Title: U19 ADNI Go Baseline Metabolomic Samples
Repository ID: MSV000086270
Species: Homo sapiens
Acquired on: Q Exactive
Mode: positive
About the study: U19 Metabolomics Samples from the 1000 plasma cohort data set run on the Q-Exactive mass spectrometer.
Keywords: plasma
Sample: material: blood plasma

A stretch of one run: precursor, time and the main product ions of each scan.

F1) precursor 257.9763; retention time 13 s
[80.9482,46.48],
[82.9453,32.76],
[104.1071,5.00],
[134.0186,12.68],
[173.0293,4.82],
[191.0398,100.00],
[191.0762,56.01],
[199.9901,4.68],
[200.0401,24.57]

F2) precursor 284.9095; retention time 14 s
[80.9482,29.52],
[82.9453,11.83],
[85.0288,7.47],
[90.9770,5.12],
[96.9220,7.97],
[163.9748,4.82],
[166.9624,4.83],
[169.9854,100.00],
[191.0760,5.03],
[209.0439,5.00],
[226.0444,19.84]

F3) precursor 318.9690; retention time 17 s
[80.9482,74.41],
[82.9453,19.37],
[135.0026,6.89],
[138.9061,14.87],
[140.9032,8.07],
[203.0521,100.00],
[204.0555,5.31]

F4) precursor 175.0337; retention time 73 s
[55.9350,19.89],
[72.0813,11.74],
[88.9688,11.49],
[90.9479,4.42],
[97.0079,22.80],
[106.9920,69.78],
[107.9505,9.94],
[125.0023,100.00],
[125.9609,6.54],
[128.9505,66.85],
[129.0906,5.61],
[135.9450,25.98],
[146.9608,28.03],
[148.0181,6.43],
[151.9367,8.70],
[153.9556,9.11],
[158.0025,38.75],
[158.9609,6.58],
[175.0337,29.03]

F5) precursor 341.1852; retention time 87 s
[70.9622,5.54],
[72.8746,4.68],
[80.9483,12.19],
[90.9770,12.27],
[108.0811,6.61],
[150.9735,5.18],
[164.9199,5.79],
[167.8163,5.15],
[276.2134,6.17],
[284.8162,5.91],
[329.3045,5.67],
[329.3739,6.21],
[341.1848,100.00]

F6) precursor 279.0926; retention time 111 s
[80.9482,17.69],
[81.9213,3.04],
[82.9452,8.29],
[92.0401,2.80],
[129.1040,2.96],
[149.0229,13.76],
[154.8286,3.54],
[154.9995,3.17],
[164.9201,14.20],
[219.0560,20.48],
[220.0596,4.88],
[279.0923,100.00]

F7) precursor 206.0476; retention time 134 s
[84.9601,100.00],
[102.9705,8.91],
[106.0802,5.51],
[109.0652,6.20],
[125.9862,27.81],
[143.9965,29.30],
[158.8590,5.72],
[184.9689,14.04]

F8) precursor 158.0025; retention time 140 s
[55.9350,39.75],
[70.9584,4.09],
[72.9376,11.06],
[78.9974,20.00],
[88.9687,9.33],
[90.9480,10.98],
[90.9770,13.26],
[97.0078,51.07],
[98.0965,5.17],
[106.9920,89.55],
[107.9504,13.12],
[111.9684,6.41],
[113.9636,47.68],
[114.9714,4.78],
[125.0023,100.00],
[125.9607,7.21],
[128.9505,55.13],
[131.9740,16.83],
[135.9450,25.78],
[146.9610,15.75],
[153.9554,6.26]

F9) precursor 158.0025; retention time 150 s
[55.9351,33.35],
[72.0813,7.59],
[72.9376,10.08],
[78.9974,13.90],
[88.9687,8.37],
[90.9479,9.15],
[90.9769,18.16],
[95.0857,23.38],
[97.0078,46.56],
[106.9920,92.14],
[107.9505,10.41],
[113.9637,44.97],
[125.0023,100.00],
[125.9610,7.17],
[128.9505,50.39],
[131.9739,17.76],
[135.9451,22.71],
[146.9609,13.66],
[153.9557,5.87]

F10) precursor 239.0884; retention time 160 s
[74.8825,6.15],
[84.0814,6.32],
[90.9768,8.54],
[100.1121,11.18],
[126.1274,8.30],
[177.0901,7.75],
[181.8160,7.21],
[197.0805,17.70],
[221.0798,11.62],
[224.1969,8.42],
[229.8644,7.07],
[239.0883,100.00]

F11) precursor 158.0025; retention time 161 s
[55.9350,29.32],
[70.9584,4.19],
[72.0813,8.78],
[72.9376,12.73],
[78.9974,18.58],
[88.9688,8.61],
[90.9480,10.45],
[90.9769,24.61],
[97.0078,50.88],
[98.0965,6.13],
[106.9920,93.95],
[107.9505,11.88],
[111.9683,4.47],
[113.9637,38.77],
[125.0023,100.00],
[125.9610,6.71],
[128.9505,46.29],
[131.9740,19.56],
[135.9450,20.02],
[146.9609,15.09],
[153.9557,6.46]

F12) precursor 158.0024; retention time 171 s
[55.9350,25.54],
[72.0813,7.86],
[72.9376,10.80],
[78.9974,15.99],
[88.9687,6.37],
[90.9479,7.89],
[90.9769,22.39],
[97.0078,53.96],
[98.0965,6.46],
[106.9920,96.68],
[107.9505,9.31],
[113.9636,38.55],
[125.0023,100.00],
[125.9608,4.38],
[128.9505,42.14],
[131.9739,17.30],
[135.9450,16.30],
[146.9610,13.28],
[153.9555,5.56]

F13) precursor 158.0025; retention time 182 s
[55.9351,24.55],
[70.0656,5.17],
[72.0813,11.25],
[72.9376,7.48],
[78.9975,17.14],
[88.9688,8.08],
[90.9479,7.94],
[90.9769,30.42],
[97.0078,48.44],
[98.0966,11.46],
[106.9920,84.96],
[107.9505,9.44],
[113.9637,32.37],
[125.0023,100.00],
[128.9506,30.42],
[131.9741,13.37],
[135.9451,17.09],
[146.9609,10.85],
[153.9556,6.44],
[158.0028,5.38]

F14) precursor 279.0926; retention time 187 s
[55.9736,1.98],
[58.9388,2.14],
[67.9899,2.43],
[80.9482,10.15],
[82.9452,4.61],
[90.9768,3.18],
[120.0807,3.43],
[144.1897,2.54],
[149.0231,6.67],
[179.9287,2.43],
[200.0496,2.26],
[219.0471,3.67],
[219.0563,20.91],
[279.0924,100.00]

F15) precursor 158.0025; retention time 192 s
[55.9350,20.21],
[70.0656,5.13],
[72.0812,13.83],
[72.9375,7.50],
[78.9974,18.71],
[88.9687,6.65],
[90.9480,8.80],
[90.9769,45.43],
[97.0078,51.61],
[98.0967,12.52],
[106.9920,83.69],
[107.9505,5.10],
[113.9636,37.33],
[125.0023,100.00],
[125.9608,5.41],
[128.9505,34.52],
[131.9741,13.37],
[135.9451,17.27],
[141.1380,4.53],
[146.9611,8.56],
[153.9553,4.79]

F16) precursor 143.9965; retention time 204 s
[62.9296,9.19],
[72.0813,16.15],
[84.9600,47.05],
[85.0765,4.18],
[100.1122,100.00],
[102.9705,7.81],
[103.9557,15.10],
[114.1151,35.25],
[120.0235,16.70],
[121.9660,59.33],
[122.0192,6.23]

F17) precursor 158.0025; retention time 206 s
[55.9350,21.62],
[70.0657,8.17],
[72.0812,16.24],
[72.9376,7.89],
[78.9974,20.08],
[88.9687,7.44],
[90.9480,9.83],
[90.9769,53.56],
[97.0078,55.52],
[98.0967,15.89],
[106.9920,94.73],
[107.9504,4.90],
[111.9684,4.30],
[113.9637,34.01],
[125.0024,100.00],
[125.9608,5.19],
[128.9506,32.35],
[131.9741,14.48],
[135.9451,14.58],
[141.1382,4.95],
[146.9611,12.81]

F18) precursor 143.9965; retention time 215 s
[62.9296,8.48],
[72.0813,14.61],
[84.9600,44.36],
[98.0967,4.82],
[100.1122,100.00],
[101.1155,4.06],
[102.9703,7.73],
[103.9557,17.22],
[114.1151,34.25],
[120.0236,12.40],
[121.9660,73.29],
[122.0191,6.85]

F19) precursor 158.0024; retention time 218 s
[55.9350,19.63],
[70.0656,5.76],
[72.0813,20.01],
[72.9376,6.29],
[78.9974,17.69],
[88.9687,4.12],
[90.9479,5.65],
[90.9769,73.93],
[97.0078,41.89],
[98.0965,15.69],
[106.9920,100.00],
[107.9505,5.73],
[113.9636,32.52],
[125.0023,91.65],
[128.9505,27.83],
[131.9741,13.96],
[135.9450,11.49],
[146.9610,9.36]

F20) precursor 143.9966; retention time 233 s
[62.9296,12.13],
[72.0812,14.42],
[84.9600,36.43],
[98.0967,4.00],
[100.1123,100.00],
[102.9704,7.95],
[103.9557,21.84],
[114.1151,24.85],
[120.0235,10.45],
[121.9660,79.00],
[122.0192,5.09]

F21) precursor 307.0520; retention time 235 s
[61.9882,5.31],
[78.0444,5.95],
[79.9218,5.32],
[80.9483,14.16],
[81.8827,4.53],
[90.9769,42.80],
[111.0266,5.00],
[136.9828,5.47],
[263.0620,14.39],
[307.0521,100.00]

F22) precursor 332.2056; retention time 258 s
[67.0003,5.06],
[80.9483,28.27],
[82.9453,10.57],
[84.8891,5.06],
[90.9769,11.91],
[113.0599,5.63],
[128.9533,100.00],
[136.1495,5.58],
[149.0594,21.95],
[154.8576,5.90],
[184.2357,6.78],
[196.9615,6.66],
[205.2279,6.02],
[238.9446,6.71],
[321.7559,5.67]

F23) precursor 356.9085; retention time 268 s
[69.0911,4.79],
[80.9482,17.74],
[82.9451,9.36],
[90.9769,100.00],
[105.0407,4.95],
[218.7476,5.56],
[220.9340,76.81],
[273.8006,6.16],
[288.9211,23.14]

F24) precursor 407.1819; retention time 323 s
[55.9319,2.98],
[64.9507,3.04],
[80.0330,3.35],
[80.9483,6.04],
[90.9769,36.72],
[178.0535,3.84],
[204.9561,4.61],
[220.9341,9.41],
[353.3137,4.53],
[407.1816,100.00]

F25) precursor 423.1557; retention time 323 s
[64.9781,4.66],
[80.9483,23.23],
[82.9454,21.36],
[90.9769,100.00],
[130.8983,4.66],
[158.9638,8.83],
[184.8365,4.29],
[218.9187,8.54],
[220.9339,36.04],
[287.1593,5.23],
[288.9212,19.78]

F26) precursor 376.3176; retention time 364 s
[70.8831,2.69],
[79.0919,3.14],
[80.9483,11.30],
[82.8780,2.73],
[90.9769,32.96],
[113.0961,3.41],
[158.9634,4.17],
[197.8585,3.88],
[219.0472,3.54],
[241.0434,3.43],
[246.1698,3.48],
[276.1318,3.96],
[376.3174,100.00]

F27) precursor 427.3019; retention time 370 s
[52.9349,3.56],
[57.0434,3.81],
[64.9779,4.62],
[80.9482,14.50],
[82.9453,4.98],
[90.9770,24.95],
[96.9220,5.51],
[107.9668,4.67],
[128.0317,4.68],
[137.0453,4.64],
[148.9994,4.48],
[222.8337,4.53],
[227.7429,4.68],
[292.2164,5.06],
[306.3677,4.87],
[310.2862,4.34],
[341.3708,4.57],
[370.4335,4.70],
[402.0406,5.01],
[427.3021,100.00]

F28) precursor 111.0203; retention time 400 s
[70.0657,6.73],
[72.9376,6.29],
[77.9992,6.41],
[87.0044,100.00],
[88.0046,68.99],
[89.0023,33.28],
[90.9481,4.41],
[96.0096,9.60],
[97.0097,39.53],
[98.0075,23.36]

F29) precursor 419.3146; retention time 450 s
[57.0705,23.22],
[71.0860,50.39],
[72.0894,5.11],
[85.1015,32.18],
[107.9282,5.08],
[149.0230,100.00],
[150.0265,12.36],
[247.1235,5.69],
[340.1708,4.96]

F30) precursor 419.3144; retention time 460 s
[57.0705,37.65],
[71.0860,78.22],
[72.0894,4.46],
[85.1015,47.66],
[149.0230,100.00],
[150.0263,8.34]
